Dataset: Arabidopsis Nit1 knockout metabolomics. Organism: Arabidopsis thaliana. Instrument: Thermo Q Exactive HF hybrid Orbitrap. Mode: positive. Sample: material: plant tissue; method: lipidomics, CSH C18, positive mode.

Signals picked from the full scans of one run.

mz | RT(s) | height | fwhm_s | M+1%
1194.8195 | 330 | 4.8e6 | 3 | 76
808.5842 | 330 | 2.0e6 | 3 | 56
301.1412 | 330 | 1.6e6 | 6 | -
131.1626 | 330 | 1.4e6 | 14 | -
556.5309 | 331 | 3.4e6 | 3 | 37
680.5995 | 331 | 7.1e5 | 13 | 64
619.5305 | 332 | 1.2e6 | 3 | 46
826.6413 | 332 | 1.0e6 | 3 | 49
906.5159 | 332 | 9.2e5 | 3 | -
594.5102 | 332 | 8.6e5 | 3 | 41
601.5195 | 332 | 7.6e5 | 3 | 43
226.8767 | 332 | 6.0e5 | 3 | 37
629.2253 | 332 | 5.0e5 | 4 | 51
325.2209 | 333 | 5.6e5 | 7 | -
929.5050 | 333 | 2.1e6 | 4 | 71
366.2644 | 333 | 1.4e6 | 8 | 27
840.6568 | 333 | 8.5e5 | 3 | 61
692.5233 | 333 | 8.4e5 | 5 | 46
905.5805 | 333 | 4.8e6 | 3 | 64
552.4332 | 333 | 2.0e6 | 4 | 58
563.4679 | 333 | 9.2e5 | 3 | 33
436.3426 | 333 | 7.6e5 | 7 | -
478.3900 | 333 | 7.1e5 | 6 | -
810.6259 | 333 | 6.8e5 | 2 | 72
919.5600 | 333 | 5.0e5 | 2 | -
163.1331 | 335 | 1.8e6 | 82 | -
809.0851 | 335 | 1.3e6 | 4 | -
1190.8911 | 335 | 8.0e5 | 2 | -
876.5725 | 335 | 5.8e5 | 3 | 33
304.2119 | 335 | 5.7e5 | 2 | -
196.6527 | 336 | 4.0e6 | 3 | 13
196.8975 | 336 | 2.9e6 | 3 | -
797.5922 | 336 | 1.9e6 | 3 | 100
196.9034 | 336 | 1.8e6 | 3 | -
787.0170 | 336 | 5.8e5 | 3 | -
1191.3910 | 336 | 5.4e5 | 2 | -
824.5564 | 336 | 4.8e5 | 4 | -
816.5760 | 336 | 5.0e6 | 5 | 52
490.4258 | 336 | 1.3e6 | 4 | 30
787.5192 | 336 | 1.3e6 | 4 | -
787.5364 | 336 | 9.9e5 | 3 | -
184.0736 | 336 | 8.7e5 | 3 | -
603.5353 | 336 | 5.9e5 | 3 | -
341.3057 | 336 | 5.5e5 | 6 | -
786.2131 | 336 | 5.3e5 | 3 | -
214.1057 | 337 | 5.3e5 | 32 | -
131.1626 | 338 | 1.3e6 | 3 | -
214.0995 | 338 | 1.0e6 | 6 | -
967.6344 | 338 | 5.1e6 | 4 | 57
902.6491 | 338 | 1.5e6 | 4 | 59
740.5204 | 338 | 1.3e6 | 3 | 54
824.6260 | 338 | 5.4e5 | 3 | -
834.6002 | 339 | 1.0e6 | 3 | 51
998.2904 | 339 | 9.5e5 | 3 | 89
834.2213 | 339 | 7.7e5 | 3 | -
835.2225 | 339 | 6.6e5 | 3 | 67
765.5505 | 339 | 5.0e5 | 3 | -
800.6563 | 339 | 4.5e6 | 4 | 55
619.5305 | 339 | 1.3e6 | 3 | 40
610.1850 | 339 | 1.3e6 | 3 | 61
819.5395 | 339 | 5.7e5 | 3 | 39
828.6881 | 339 | 5.5e5 | 5 | 67
805.6121 | 340 | 1.1e6 | 5 | 55
826.6400 | 340 | 6.1e5 | 4 | 49
611.5562 | 340 | 2.1e6 | 5 | 53
414.3735 | 340 | 9.2e5 | 4 | 28
692.6367 | 340 | 5.6e5 | 5 | 64
670.5634 | 340 | 4.8e5 | 4 | -
141.0006 | 341 | 3.7e6 | 9 | -
629.5668 | 341 | 1.8e6 | 4 | 49
664.6036 | 341 | 9.6e5 | 5 | 53
325.2210 | 341 | 6.4e5 | 15 | -
669.5594 | 342 | 1.1e6 | 5 | -
929.6178 | 342 | 9.4e5 | 3 | 50
302.1449 | 342 | 6.7e5 | 7 | 7
900.6702 | 342 | 4.9e5 | 3 | 62
436.3427 | 342 | 8.3e5 | 15 | -
413.2667 | 342 | 7.9e5 | 7 | 36
829.5816 | 343 | 2.9e6 | 4 | 48
905.5802 | 343 | 1.3e6 | 4 | 68
824.6258 | 343 | 1.2e6 | 4 | 62
913.5098 | 343 | 1.0e6 | 3 | 89
550.4479 | 343 | 7.7e5 | 4 | 38
890.5199 | 343 | 5.4e5 | 4 | -
533.4209 | 343 | 5.2e5 | 3 | 34
774.2550 | 344 | 1.0e6 | 3 | 68
627.5515 | 344 | 6.1e5 | 7 | 37
869.5594 | 344 | 5.9e5 | 4 | 43
789.6167 | 344 | 5.2e6 | 4 | 61
812.6930 | 344 | 3.1e6 | 4 | 63
151.0756 | 344 | 1.3e6 | 4 | 13
766.6531 | 344 | 9.2e5 | 5 | -
888.5712 | 344 | 5.0e5 | 4 | 27
814.6301 | 345 | 2.6e6 | 6 | 51
131.1631 | 345 | 1.2e6 | 3 | -
547.3463 | 345 | 1.0e6 | 4 | 49
828.6566 | 346 | 2.7e6 | 7 | 57
767.6321 | 346 | 1.6e6 | 4 | 57
758.5706 | 346 | 1.1e6 | 4 | 48
851.6419 | 346 | 1.0e6 | 7 | 26
811.6732 | 346 | 9.9e5 | 4 | -
901.5495 | 346 | 9.0e5 | 4 | 82
186.1353 | 346 | 7.2e5 | 4 | -
242.1210 | 346 | 6.4e5 | 35 | -
603.5362 | 346 | 5.0e5 | 4 | -
515.4136 | 347 | 1.2e6 | 4 | 39
281.1654 | 347 | 7.5e5 | 35 | -
532.4405 | 347 | 4.4e6 | 5 | 33
760.5859 | 347 | 1.4e6 | 3 | 54
919.5594 | 347 | 6.5e5 | 4 | 73
800.6174 | 348 | 2.4e6 | 3 | 51
770.5709 | 348 | 2.2e6 | 4 | 49
540.5361 | 348 | 2.1e6 | 3 | 35
850.6394 | 348 | 1.8e6 | 7 | -
236.1680 | 348 | 1.7e6 | 16 | -
791.5661 | 348 | 1.4e6 | 3 | 54
868.6079 | 348 | 1.0e6 | 5 | 61
788.5185 | 348 | 8.5e5 | 6 | 54
834.6002 | 348 | 8.3e5 | 3 | 49
159.0113 | 348 | 7.0e5 | 44 | -
988.6950 | 348 | 6.3e5 | 4 | 55
537.3958 | 348 | 5.4e5 | 6 | 43
747.6084 | 348 | 5.1e5 | 7 | -
838.6323 | 348 | 5.0e5 | 4 | 46
993.6502 | 348 | 2.4e6 | 3 | 49
188.0551 | 348 | 5.6e5 | 16 | -
131.1631 | 349 | 1.2e6 | 3 | -
451.3579 | 349 | 1.5e6 | 4 | -
503.4101 | 350 | 1.2e6 | 3 | 34
452.3629 | 350 | 7.8e5 | 4 | 24
478.3900 | 350 | 7.8e5 | 14 | -
842.5922 | 350 | 3.5e6 | 6 | 51
886.5572 | 350 | 1.5e6 | 10 | -
551.4260 | 350 | 1.1e6 | 4 | 39
864.5738 | 350 | 1.0e6 | 4 | 50
659.5386 | 350 | 5.4e5 | 6 | 43
619.5459 | 350 | 5.4e5 | 7 | 45
636.5568 | 351 | 4.9e6 | 3 | 39
749.6247 | 351 | 3.9e6 | 3 | 54
591.4993 | 351 | 2.6e6 | 3 | 47
573.4885 | 351 | 1.3e6 | 4 | 40
350.2547 | 351 | 6.7e5 | 32 | -
812.6924 | 351 | 6.3e5 | 3 | -
258.0980 | 351 | 5.7e5 | 33 | -
152.1285 | 351 | 5.2e5 | 3 | -
786.6681 | 351 | 8.9e5 | 3 | 26
629.4554 | 351 | 1.4e6 | 3 | 44
335.2586 | 351 | 8.8e5 | 3 | -
789.6169 | 352 | 2.7e6 | 3 | 53
662.5738 | 352 | 1.0e6 | 3 | 53
490.4264 | 352 | 6.2e5 | 3 | -
617.5153 | 352 | 5.9e5 | 4 | 60
1165.0097 | 352 | 9.0e5 | 2 | 66
753.5499 | 353 | 7.9e5 | 4 | -
754.5523 | 353 | 6.5e5 | 5 | -
780.5988 | 353 | 6.3e5 | 3 | -
607.3914 | 353 | 6.0e5 | 4 | -
165.8607 | 353 | 1.9e6 | 4 | -
473.3999 | 353 | 1.4e6 | 5 | 37
748.5932 | 353 | 1.1e6 | 3 | 28
166.1115 | 353 | 8.0e5 | 4 | -
767.5855 | 353 | 5.6e5 | 4 | -
166.1159 | 353 | 5.6e5 | 4 | -
664.3925 | 353 | 5.3e5 | 4 | -
536.5321 | 353 | 5.1e5 | 3 | -
574.5180 | 354 | 4.6e6 | 5 | 37
778.5913 | 354 | 4.5e6 | 4 | 52
707.4927 | 354 | 3.8e6 | 4 | -
666.4645 | 354 | 3.3e6 | 4 | 13
535.5287 | 354 | 2.4e6 | 4 | -
736.5442 | 354 | 2.1e6 | 4 | 57
800.6172 | 354 | 1.7e6 | 4 | -
788.6178 | 354 | 1.6e6 | 4 | -
165.8651 | 354 | 1.2e6 | 4 | -
170.1172 | 354 | 8.3e5 | 4 | -
723.5108 | 354 | 7.2e5 | 3 | -
1126.0462 | 354 | 7.2e5 | 3 | 49
792.6070 | 354 | 6.8e5 | 3 | 47
731.4926 | 354 | 6.7e5 | 4 | -
701.4115 | 354 | 6.7e5 | 4 | 56
848.5062 | 354 | 6.1e5 | 5 | 66
812.5820 | 354 | 6.0e5 | 4 | 57
722.5313 | 354 | 5.8e5 | 5 | -
187.6365 | 354 | 5.3e5 | 4 | -
887.5684 | 356 | 1.9e6 | 3 | 57
503.4103 | 356 | 1.3e6 | 3 | 26
801.6211 | 356 | 9.6e5 | 5 | -
800.6565 | 356 | 9.3e5 | 5 | -
856.6081 | 356 | 9.0e5 | 3 | 60
406.7944 | 356 | 7.7e5 | 5 | -
837.5242 | 356 | 6.2e5 | 4 | -
847.5520 | 356 | 5.6e5 | 4 | -
626.5729 | 356 | 5.6e5 | 4 | 55
747.6084 | 356 | 5.2e5 | 5 | -
520.4370 | 356 | 5.1e5 | 3 | 43
141.0006 | 357 | 3.8e6 | 15 | 8
214.1019 | 357 | 1.2e6 | 21 | -
171.1494 | 357 | 4.9e5 | 41 | -
313.2741 | 358 | 5.2e6 | 3 | 23
577.5200 | 358 | 4.0e6 | 3 | 40
